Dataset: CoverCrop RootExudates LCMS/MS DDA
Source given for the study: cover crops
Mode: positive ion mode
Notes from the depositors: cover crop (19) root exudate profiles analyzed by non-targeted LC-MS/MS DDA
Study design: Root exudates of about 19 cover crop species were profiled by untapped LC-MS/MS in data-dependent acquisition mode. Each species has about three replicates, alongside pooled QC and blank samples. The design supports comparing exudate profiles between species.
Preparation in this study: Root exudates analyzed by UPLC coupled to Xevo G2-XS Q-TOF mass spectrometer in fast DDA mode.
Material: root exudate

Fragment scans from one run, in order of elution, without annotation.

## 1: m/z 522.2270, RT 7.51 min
High (> 20 %): [460.2110,461.2164]
Mid (5–20 %): [343.1541,402.1609]
Low (≤ 5 %): [443.1846]

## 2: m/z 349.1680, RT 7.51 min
High (> 20 %): [175.1336,193.0885,203.1118,205.1680,225.0524,251.1293,273.1555,281.0247,291.1529,291.1670,331.2005,349.1686]
Mid (5–20 %): [166.0618,214.1567,218.0535,230.0343,268.2164,299.1170]

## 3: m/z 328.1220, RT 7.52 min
High (> 20 %): [91.0585,98.9831,98.9975,135.1281,203.0616,203.0709,204.9888,207.0840,242.1204,285.1157,287.1540,311.2674]
Mid (5–20 %): [118.0805,207.1573,247.1704,258.0941,270.2254,271.1539]

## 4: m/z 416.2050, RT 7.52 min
High (> 20 %): [370.1939,385.2142,386.2165]
Mid (5–20 %): [269.1629,269.1744]
Low (≤ 5 %): [302.1338,371.2000]

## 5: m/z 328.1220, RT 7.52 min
High (> 20 %): [98.9858,287.1503]
Mid (5–20 %): [80.9812,84.9649,133.0644,137.0980,137.1350,171.0844,212.0462,223.2033,240.0856,251.0953,271.1322,282.2419,310.0950,311.1751,318.1248,326.1239]

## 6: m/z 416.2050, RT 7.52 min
High (> 20 %): [269.1635,370.1933,385.2133,386.2208]
Mid (5–20 %): [371.1933,384.2073]
Low (≤ 5 %): [256.1555]

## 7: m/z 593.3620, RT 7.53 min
High (> 20 %): [145.0510,160.0760,160.0860,184.0747,216.1067,257.1042,360.1459,399.1244,402.1485,443.1297,478.1316,478.7060,504.5362,521.6718,532.1067,549.2007,550.3540,564.2866]

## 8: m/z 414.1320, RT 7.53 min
High (> 20 %): [399.1360]
Mid (5–20 %): [255.1958,400.1416]
Low (≤ 5 %): [255.2080]

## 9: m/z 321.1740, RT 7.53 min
High (> 20 %): [124.0095,135.0810,144.0474,146.1098,160.0746,185.0621,187.1512,211.1517,222.1897,228.9467,236.1762,259.1935,262.1555,275.0744,275.2038,303.1877,303.2221,303.2399]

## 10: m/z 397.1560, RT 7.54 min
High (> 20 %): [110.0315,123.0406,211.1009,240.1960,241.1979]
Mid (5–20 %): [112.1158,140.1166,188.0972,211.0648,212.1031,223.1403,266.2294,275.1207,309.1321,343.2176,357.1740,379.2073,388.9255]

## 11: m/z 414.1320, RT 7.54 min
High (> 20 %): [399.1352]
Mid (5–20 %): [400.1414]
Low (≤ 5 %): [255.2002]

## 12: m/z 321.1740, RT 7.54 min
High (> 20 %): [120.0862,125.0594,160.0705,167.0981,175.1111,193.1050,212.0190,223.1422,233.1878,236.1726,246.2230,250.0992,253.0978,275.2039,276.2322,279.1906,303.1919,304.1507]

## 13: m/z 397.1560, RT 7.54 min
High (> 20 %): [123.0457,240.1955,241.1942,241.2069]
Mid (5–20 %): [110.0334,123.0381,137.0548,140.1089,158.1191,158.1305,159.1305,189.0849,211.0936,222.1533,231.0006,242.0242,357.1968,370.1354]

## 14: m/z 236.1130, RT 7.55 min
High (> 20 %): [221.1213]
Mid (5–20 %): [123.0834,206.0944,207.1030,220.1198,222.1228]

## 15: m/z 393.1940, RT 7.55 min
High (> 20 %): [197.0806,255.1161,335.1839]
Mid (5–20 %): [192.1030,198.0941,224.1100,255.1314,263.1709,277.1295,294.1307,324.1456,331.2246,335.2165,336.1798,336.1931,353.1749]
Low (≤ 5 %): [210.1963,275.1705]

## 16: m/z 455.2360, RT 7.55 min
High (> 20 %): [173.0790,173.0903,225.1122,240.1142,333.1027,337.1588,338.1599,355.1325,367.1919,368.1135,384.1785,396.1066,410.1087]
Mid (5–20 %): [251.1249,364.1119,409.1473,409.2532,414.2045]

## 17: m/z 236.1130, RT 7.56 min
High (> 20 %): [221.1216]
Mid (5–20 %): [205.0904,206.0978,220.1158,222.1259,222.1363]
Low (≤ 5 %): [236.1111]

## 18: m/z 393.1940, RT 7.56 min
High (> 20 %): [197.0781,255.1183,255.1299,294.0931,307.1669,311.1523,335.1777,335.1937,336.1879,336.2036]
Mid (5–20 %): [139.1154,149.0264,210.0500,235.0957,255.1087,275.1631,363.2108,375.1540]

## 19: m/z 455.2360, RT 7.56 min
High (> 20 %): [173.0752,205.0779,288.0794,333.1069,333.1216,355.1339,409.2584,437.2635,441.1576]
Mid (5–20 %): [98.0427,111.0434,280.0430,315.0164,337.1631,339.1068,356.1139,384.1835,437.2299]

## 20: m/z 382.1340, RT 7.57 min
High (> 20 %): [102.0929,104.1071,257.0757,257.0872,258.0867]
Mid (5–20 %): [87.0250,103.0935,121.1086,124.0904,137.0609,164.1525,174.1016,199.0416,237.1514,258.0760,262.1498,300.1424,315.7414]

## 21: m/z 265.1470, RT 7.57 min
High (> 20 %): [123.0890,149.0196,149.0307,196.1088,208.1077,208.1227,209.1310,211.1371,222.1110,224.1417,237.1618,248.0666,250.1582,251.1601,251.1714]
Mid (5–20 %): [163.1122,170.1025,219.1702]

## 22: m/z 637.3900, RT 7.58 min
High (> 20 %): [112.1180,160.0733,184.0807,211.0851,279.0914,289.1819,346.1448,377.1935,400.2287,402.0433,417.7091,462.1503,488.0109,509.2346,536.3132,574.3322,575.2651,605.3323]

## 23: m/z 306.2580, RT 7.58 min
High (> 20 %): [125.1081,224.2122]
Mid (5–20 %): [83.0871,100.1113,142.1328,207.1871,207.1959,225.2157]

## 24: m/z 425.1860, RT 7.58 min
High (> 20 %): [187.0559,187.0688]
Mid (5–20 %): [112.1186,119.0901,160.0738,209.0895,211.1699,219.2176,233.1539,281.2093,285.1394,310.2111,319.2401,366.1428,385.1371,407.2398,408.1136,408.1679]

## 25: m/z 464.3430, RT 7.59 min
High (> 20 %): [249.1866,277.1822,287.1414,347.2631,365.2728]
Mid (5–20 %): [265.1757,318.1533,318.1656,319.2552,347.2494,348.2621,348.2767]
Low (≤ 5 %): [266.1929,301.2706,319.2686,329.2382,383.3132]

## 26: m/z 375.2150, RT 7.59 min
High (> 20 %): [113.0171,125.0449,135.1190,167.0642,195.0975,249.1425,293.1664]
Mid (5–20 %): [108.0814,120.0887,159.1170,161.0943,177.0510,234.1908,294.1572,294.1801,299.1274,317.1737,335.1994]

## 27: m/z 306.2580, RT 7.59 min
High (> 20 %): [125.1076,224.2082,224.2171]
Mid (5–20 %): [83.0857,100.1106,100.1175,126.1090,142.1356,142.1437,172.0929,199.1574,205.1103,225.2091,225.2185,244.0960,244.1069,265.1602,289.1330]

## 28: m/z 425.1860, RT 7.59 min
High (> 20 %): [187.0609,211.1774]
Mid (5–20 %): [130.0728,160.0504,210.1229,249.0546,260.1258,277.1786,285.1304,307.1186,308.1985,325.0926,350.1159,354.1363,355.1403,367.2123,384.2211,386.2181]

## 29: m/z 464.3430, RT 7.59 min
High (> 20 %): [249.1827,287.1407,318.1581,347.2610]
Mid (5–20 %): [112.1121,139.1214,249.1944,277.1824,286.1307,288.1518,288.1656,318.1716,319.2538,319.2664,348.2595,348.2700,365.2743]
Low (≤ 5 %): [160.0739]

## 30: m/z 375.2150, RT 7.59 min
High (> 20 %): [108.0804,113.0116,113.0197,125.0404,129.0642,133.1024,143.0873,144.0866,161.1327,167.0657,195.0947,237.1186,249.1424,249.1510,293.1616,293.1751,294.1769,358.3130]
